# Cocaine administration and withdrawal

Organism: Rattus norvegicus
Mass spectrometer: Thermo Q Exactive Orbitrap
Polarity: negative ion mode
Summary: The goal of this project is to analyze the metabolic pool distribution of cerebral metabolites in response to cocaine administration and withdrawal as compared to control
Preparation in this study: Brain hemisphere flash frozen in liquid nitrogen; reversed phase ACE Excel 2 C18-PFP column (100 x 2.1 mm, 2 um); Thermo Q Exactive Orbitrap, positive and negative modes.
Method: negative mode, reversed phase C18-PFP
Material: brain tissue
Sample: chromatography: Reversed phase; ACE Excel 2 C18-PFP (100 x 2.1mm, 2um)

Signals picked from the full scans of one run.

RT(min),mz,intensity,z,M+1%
0.87,334.2,5.8e3,-,-
0.88,292.2,1.0e4,1,29
0.88,238.0,8.4e3,-,-
0.88,325.1,8.1e3,-,-
0.89,236.1,1.5e4,-,-
0.89,215.1,8.5e3,-,-
0.89,808.2,5.9e3,1,35
0.89,206.1,1.0e4,-,-
0.90,276.0,8.7e3,-,-
0.90,647.2,6.5e3,-,-
0.91,359.1,1.9e4,1,20
0.91,646.9,6.5e3,-,-
0.91,245.2,6.2e3,-,-
0.92,386.9,2.2e4,1,31
0.92,246.2,1.5e4,1,15
0.92,249.0,7.0e3,-,-
0.92,302.4,6.7e3,-,-
0.92,235.0,3.9e4,-,-
0.92,172.1,2.7e4,-,-
0.92,262.1,2.0e4,1,8
0.92,302.9,1.7e4,-,-
0.92,456.0,1.6e4,1,28
0.92,414.0,9.4e3,-,-
0.92,108.0,8.2e3,1,12
0.92,385.0,7.4e3,-,-
0.92,228.1,6.3e3,-,-
0.93,533.8,2.9e4,-,-
0.93,233.1,2.4e4,1,15
0.93,217.2,1.2e4,1,20
0.93,838.2,1.2e4,1,69
0.94,587.1,6.5e3,1,20
0.94,296.2,5.8e3,-,-
0.95,797.9,1.3e4,1,30
0.95,710.9,1.1e4,1,40
0.95,605.0,8.2e3,-,-
0.95,545.2,6.3e3,-,-
0.96,318.1,1.3e4,-,-
0.96,831.1,8.0e3,1,57
0.97,199.1,8.6e3,-,-
0.97,513.1,7.3e3,1,17
0.98,196.0,3.9e4,-,-
0.98,606.1,1.1e4,1,33
0.98,612.1,7.8e3,1,45
0.98,831.0,6.5e3,1,70
0.99,461.1,7.0e3,-,-
1.00,265.2,1.3e4,-,-
1.00,817.1,7.7e3,1,39
1.00,346.2,7.6e3,1,27
1.00,763.2,1.5e4,1,34
1.01,160.0,3.8e4,-,-
1.01,867.1,3.1e4,1,39
1.01,949.1,1.5e4,1,38
1.01,710.9,1.1e4,1,32
1.01,205.1,9.7e3,-,-
1.01,826.1,8.7e3,-,-
1.01,871.1,8.6e3,1,34
1.02,187.2,1.2e4,1,19
1.02,853.1,6.1e3,1,47
1.02,587.1,6.1e3,-,-
1.03,971.1,2.5e4,1,27
1.03,245.2,1.2e4,-,-
1.03,589.0,1.1e4,1,19
1.03,532.0,6.4e3,-,-
1.04,407.9,1.6e4,1,22
1.04,236.1,1.3e4,-,-
1.04,193.1,8.1e3,-,-
1.04,542.2,6.9e3,1,32
1.04,611.1,5.7e3,-,-
1.04,487.1,1.4e4,1,32
1.04,548.1,8.7e3,-,-
1.04,549.0,7.4e3,1,31
1.05,372.1,2.2e4,1,25
1.05,909.1,8.0e3,1,30
1.05,847.2,6.9e3,1,35
1.05,424.9,6.7e3,-,-
1.07,342.2,1.4e4,1,26
1.07,817.1,1.7e4,1,38
1.07,299.2,1.6e4,-,-
1.07,310.2,9.7e3,1,21
1.07,147.1,9.0e3,-,-
1.07,249.1,8.7e3,1,29
1.07,102.1,6.6e3,-,-
1.08,196.0,2.5e4,-,-
1.08,300.0,2.4e4,1,18
1.08,631.1,2.3e4,1,25
1.08,154.1,1.6e4,-,-
1.08,259.1,1.1e4,-,-
1.08,345.1,9.7e3,1,23
1.08,630.3,8.5e3,-,-
1.08,262.2,6.5e3,-,-
1.08,327.2,6.4e3,-,-
1.08,318.2,5.8e3,1,33
1.08,329.2,5.7e3,-,-
1.09,628.1,2.3e4,1,45
1.09,230.1,1.4e4,1,24
1.09,625.1,1.3e4,1,26
1.09,729.1,7.9e3,1,24
1.09,577.3,6.6e3,-,-
1.09,975.3,6.3e3,-,-
1.09,627.2,6.2e3,-,-
1.10,397.1,2.2e4,1,23
1.10,394.2,1.4e4,1,24
1.10,872.9,1.0e4,1,37
1.10,215.1,8.3e3,-,-
1.11,245.1,3.1e4,1,17
1.11,376.1,7.7e3,-,-
1.12,145.1,9.4e3,-,-
1.12,402.1,9.2e3,1,18
1.12,405.2,8.0e3,-,-
1.12,253.1,2.6e4,-,-
1.12,121.0,2.5e4,-,-
1.12,271.1,1.4e4,-,-
1.12,918.4,1.1e4,-,-
1.12,507.1,8.4e3,1,22
1.12,217.1,7.2e3,-,-
1.13,242.0,1.5e4,-,-
1.13,347.1,8.0e3,1,30
1.14,791.4,1.6e4,1,32
1.14,337.1,8.9e3,1,19
1.15,413.2,1.7e4,-,-
1.15,767.0,9.9e3,1,33
1.15,254.1,1.9e4,-,-
1.15,849.0,6.5e3,1,47
1.16,362.1,1.5e4,1,13
1.19,996.0,1.0e4,1,37
1.19,553.0,7.1e3,1,40
1.19,355.2,7.0e3,1,20
1.20,276.1,2.2e4,-,-
1.20,286.1,8.3e3,-,-
1.20,872.9,6.8e3,-,-
1.21,233.1,8.9e3,1,18
1.22,577.3,1.7e4,1,25
1.23,542.1,6.0e3,1,32
1.24,963.0,3.7e4,1,40
1.24,925.2,1.9e4,1,39
1.24,962.5,1.7e4,-,-
1.24,359.2,1.3e4,1,23
1.24,361.1,1.2e4,1,32
1.24,996.1,1.1e4,1,74
1.24,248.1,7.1e3,-,-
1.25,216.1,1.6e4,1,19
1.25,180.1,1.0e4,-,-
1.27,405.2,5.8e3,1,30
1.29,544.2,1.5e4,1,23
1.30,358.1,9.4e3,-,-
1.30,191.1,6.6e3,-,-
1.31,494.2,3.3e4,-,-
1.31,235.0,1.0e4,-,-
1.31,236.1,9.4e3,1,22
1.31,329.1,6.9e3,-,-
1.31,299.1,6.3e3,-,-
1.31,245.2,2.3e4,1,10
1.31,206.1,1.2e4,-,-
1.31,277.2,7.8e3,-,-
1.31,466.0,7.7e3,1,25
1.32,929.1,8.3e3,1,32
1.33,495.2,7.1e3,-,-
1.34,461.2,1.3e4,1,32
1.34,396.3,9.3e3,-,-
1.34,230.2,8.6e3,-,-
1.35,243.1,2.3e4,-,-
1.35,149.1,1.5e4,1,5
1.35,335.1,1.2e4,1,32
1.35,575.2,2.8e4,1,34
1.35,337.2,1.0e4,1,15
1.36,398.2,2.8e4,1,15
1.36,499.4,1.4e4,1,28
1.36,137.0,8.2e3,-,-
1.37,656.3,3.1e4,1,27
1.37,370.2,1.7e4,1,23
1.37,273.2,1.3e4,-,-
1.37,582.2,9.8e3,1,28
1.37,491.3,6.7e3,1,30
1.38,385.2,3.3e4,-,-
1.38,473.1,9.9e3,-,-
1.39,803.0,2.6e4,-,-
1.39,329.2,2.3e4,-,-
1.39,841.3,2.0e4,1,31
1.39,884.8,1.2e4,-,-
1.39,514.9,7.8e3,1,46
1.39,379.2,5.9e3,-,-
1.39,344.2,2.8e4,1,21
1.39,148.1,9.0e3,-,-
1.39,224.1,7.2e3,-,-
1.39,958.5,5.9e3,1,35
1.40,401.2,2.6e4,1,40
1.40,188.1,2.1e4,1,16
1.40,581.2,1.4e4,-,-
1.40,661.8,1.1e4,-,-
1.40,116.1,1.1e4,-,-
1.40,858.1,9.3e3,-,-
1.40,362.2,7.3e3,-,-
1.40,653.5,6.3e3,-,-
1.41,274.1,2.0e4,1,13
1.41,556.4,1.9e4,-,-
1.41,358.2,1.2e4,-,-
1.41,384.1,5.7e3,-,-
1.42,260.2,2.7e4,1,20
1.42,440.2,8.2e3,-,-
1.42,473.1,6.8e3,-,-
1.42,472.3,6.4e3,-,-
1.42,225.2,6.4e3,-,-
1.43,289.0,4.1e4,-,-
1.43,521.2,1.2e4,-,-
1.43,525.2,1.1e4,-,-
1.43,373.4,1.0e4,-,-
1.43,482.0,9.8e3,1,27
1.43,200.1,7.5e3,-,-
1.43,546.1,7.4e3,-,-
1.43,286.2,6.3e3,-,-
1.43,190.1,6.1e3,-,-
1.44,329.2,4.0e4,1,17
1.44,155.1,1.4e4,1,14
1.44,341.1,1.3e4,1,36
1.44,495.1,1.1e4,-,-
1.44,370.1,7.0e3,-,-
1.44,520.0,6.6e3,-,-
1.44,281.2,6.3e3,1,31
1.44,306.0,1.0e4,-,-
1.44,404.2,9.0e3,-,-
1.45,381.2,3.3e4,1,27
1.45,461.2,1.2e4,-,-
1.45,553.0,9.2e3,-,-
1.45,398.0,8.9e3,1,40
1.45,298.2,8.2e3,-,-
1.45,173.1,7.0e3,-,-
1.45,417.0,5.9e3,-,-
1.46,390.2,6.0e3,-,-
1.46,528.9,3.2e4,1,22
1.46,380.2,1.6e4,-,-
1.46,146.1,9.9e3,-,-
1.46,302.0,9.0e3,-,-
1.46,678.2,6.9e3,-,-
1.46,459.3,6.7e3,1,43
1.46,622.2,6.6e3,-,-
1.46,316.0,6.3e3,-,-
1.46,462.2,6.3e3,-,-
1.47,476.1,3.6e4,1,31
1.47,489.7,1.0e4,-,-
1.47,116.1,8.6e3,-,-
1.47,422.2,8.4e3,-,-
1.47,88.0,7.7e3,-,-
1.47,197.1,7.6e3,-,-
1.47,231.1,7.0e3,-,-
1.47,371.2,6.3e3,-,-
1.47,475.2,5.9e3,-,-
1.48,501.2,3.8e4,1,27
1.48,454.1,2.8e4,1,29
1.48,290.2,2.0e4,1,15
1.48,673.0,5.7e3,-,-
1.48,641.9,5.7e3,-,-
1.49,400.1,1.2e4,1,29
1.49,317.2,1.0e4,1,25
1.49,769.1,1.0e4,1,32
1.49,482.0,7.6e3,-,-
1.49,389.0,7.3e3,-,-
1.49,201.1,6.7e3,-,-
1.50,453.2,1.1e4,-,-
1.50,272.2,9.3e3,-,-
1.50,118.0,6.1e3,-,-
1.50,236.1,2.1e4,1,13
1.50,494.9,1.3e4,-,-
1.50,224.1,1.1e4,-,-
1.50,483.9,7.6e3,1,38
1.51,221.2,2.8e4,-,-
1.51,243.1,2.3e4,-,-
1.51,465.2,1.5e4,1,22
1.51,541.0,1.4e4,1,29
1.51,440.2,1.3e4,1,24
1.51,244.2,8.5e3,-,-
1.52,256.2,1.0e4,-,-
1.52,289.1,9.1e3,-,-
1.52,438.1,8.2e3,-,-
1.53,324.1,3.0e4,-,-
1.53,167.1,2.5e4,1,16
1.53,350.1,2.0e4,1,28
1.53,419.2,1.0e4,1,17
1.53,301.1,8.8e3,-,-
1.53,475.3,8.6e3,-,-
1.53,630.1,6.0e3,-,-
1.53,279.1,6.0e3,-,-
1.53,216.0,4.0e4,1,10
1.53,621.9,2.5e4,1,30
1.53,302.1,1.2e4,-,-
1.53,700.2,7.3e3,1,43
1.53,229.1,6.1e3,-,-
1.54,274.1,2.4e4,-,-
1.54,206.2,1.8e4,1,13
1.54,259.2,1.6e4,-,-
1.54,389.2,8.6e3,-,-
1.55,811.1,4.1e4,1,37
1.55,257.1,2.5e4,-,-
1.55,972.8,1.5e4,-,-
1.55,680.1,1.4e4,1,48
1.55,612.1,1.4e4,1,37
1.55,503.2,1.4e4,1,36
1.55,476.3,1.4e4,1,23
1.55,228.1,1.2e4,-,-
1.55,451.1,1.1e4,-,-
1.55,452.2,1.0e4,-,-
1.55,755.8,9.9e3,1,38
1.55,663.1,7.1e3,-,-
1.55,665.1,6.8e3,-,-
1.55,305.2,6.7e3,-,-
1.55,606.2,5.7e3,1,29
1.56,567.2,2.5e4,1,27
1.56,627.1,1.1e4,-,-
1.56,294.2,7.7e3,-,-
1.56,682.1,6.6e3,1,53
1.56,835.0,2.1e4,-,-
1.56,736.0,1.1e4,1,31
1.56,825.0,1.0e4,-,-
1.56,223.1,5.7e3,-,-
1.57,135.1,3.1e4,1,8
1.57,330.1,3.0e4,1,15
1.57,810.3,1.2e4,1,42
1.58,208.1,1.6e4,1,10
1.58,543.9,1.1e4,-,-
1.58,964.2,5.9e3,-,-
1.59,420.2,1.3e4,1,25
1.59,551.0,1.1e4,1,28
1.59,859.0,9.9e3,1,41
1.59,229.2,9.8e3,-,-
1.59,264.1,6.8e3,-,-
1.59,567.1,2.4e4,-,-
1.59,663.9,1.9e4,1,47
1.59,591.2,1.7e4,1,51
1.59,393.1,1.6e4,-,-
1.59,713.0,8.5e3,1,35
1.60,369.2,3.8e4,1,17
1.60,761.1,3.3e4,1,22
1.60,372.2,2.7e4,1,18
1.60,753.1,1.1e4,1,54
1.60,409.2,7.7e3,-,-
1.60,478.2,5.9e3,-,-
1.61,945.9,1.8e4,1,53
1.61,934.9,1.3e4,1,33
1.62,694.9,3.4e4,1,28
1.62,663.0,1.4e4,-,-
1.62,126.0,1.3e4,-,-
1.62,453.3,6.9e3,-,-
1.62,979.8,6.1e3,1,35
1.62,243.2,5.8e3,-,-
1.62,259.2,2.7e4,1,17
1.62,316.1,2.1e4,-,-
1.62,896.0,1.5e4,1,46
1.62,825.0,1.5e4,1,29
1.62,330.1,1.2e4,-,-
1.62,881.9,9.4e3,1,60
1.62,769.9,8.5e3,1,35
1.62,587.2,7.4e3,1,31
1.62,374.1,6.0e3,-,-
1.63,228.1,7.9e3,-,-
1.64,383.2,2.4e4,1,18
1.64,393.1,2.3e4,-,-
1.64,134.1,1.2e4,-,-
1.64,435.2,1.1e4,-,-
1.64,256.2,6.7e3,-,-
1.64,341.1,6.3e3,-,-
1.64,187.1,6.1e3,-,-
1.65,251.2,1.5e4,-,-
1.65,419.1,9.2e3,-,-
1.65,434.1,8.1e3,-,-
1.66,436.3,1.5e4,-,-
1.66,590.0,1.3e4,-,-
1.66,542.2,1.3e4,-,-
1.66,454.2,9.0e3,-,-
1.66,677.3,8.9e3,1,52
1.66,245.1,7.8e3,-,-
1.66,445.3,6.7e3,1,35
1.66,325.1,6.7e3,-,-
1.66,158.1,1.8e4,1,13
1.66,442.1,9.0e3,-,-
1.66,688.9,7.7e3,-,-
1.66,386.2,6.3e3,-,-
1.67,619.0,2.3e4,1,36
1.67,316.2,1.7e4,1,32
1.67,137.0,1.4e4,-,-
1.67,549.0,9.9e3,-,-
1.68,192.1,2.8e4,1,23
1.68,164.1,2.3e4,-,-
1.68,437.2,1.8e4,-,-
1.68,549.2,1.1e4,-,-
1.68,438.4,8.4e3,-,-
1.68,421.0,7.1e3,1,33
1.68,464.2,5.7e3,1,49
1.69,157.1,3.4e4,-,-
1.69,544.1,1.6e4,1,37
1.70,475.2,1.8e4,-,-
1.70,269.1,1.1e4,1,31
1.70,266.1,6.5e3,-,-
1.70,400.2,3.0e4,1,17
1.70,259.1,2.3e4,1,12
1.70,227.1,1.9e4,-,-
1.70,175.0,1.5e4,-,-
1.70,635.3,1.3e4,1,50
1.70,395.2,7.7e3,-,-
1.70,520.0,7.5e3,-,-
1.71,160.0,3.0e4,-,-
1.71,565.0,9.0e3,-,-
